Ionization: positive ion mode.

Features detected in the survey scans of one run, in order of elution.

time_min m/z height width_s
4.09 540.333 3.4e4 2
4.09 798.460 3.2e4 2
4.09 809.213 3.1e4 2
4.09 532.009 3.1e4 2
4.09 641.368 2.9e4 2
4.09 627.985 2.8e4 1
4.09 643.167 2.7e4 2
4.09 644.170 2.1e4 2
4.09 651.774 2.1e4 2
4.09 641.570 2.1e4 2
4.09 797.959 1.6e4 1
4.09 640.767 1.4e4 1
4.10 542.017 4.5e4 2
4.10 543.344 4.4e4 2
4.10 805.990 4.2e4 2
4.10 539.514 4.2e4 1
4.10 806.733 4.1e4 2
4.10 653.396 4.1e4 2
4.10 643.804 3.7e4 2
4.10 540.998 3.7e4 2
4.10 543.516 3.2e4 2
4.10 809.466 2.9e4 2
4.10 651.973 2.9e4 2
4.10 820.216 2.4e4 2
4.10 645.368 2.4e4 2
4.10 641.970 2.1e4 2
4.10 540.658 2.0e4 2
4.10 650.375 2.0e4 1
4.10 243.149 1.9e4 2
4.10 811.493 1.8e4 6
4.10 552.315 1.5e4 1
4.10 652.609 4.2e4 1
4.10 817.744 4.1e4 2
4.10 658.203 3.8e4 2
4.10 817.000 3.7e4 2
4.10 658.794 3.7e4 1
4.10 551.836 3.5e4 1
4.10 660.780 3.5e4 2
4.10 551.665 3.4e4 2
4.10 657.406 3.3e4 2
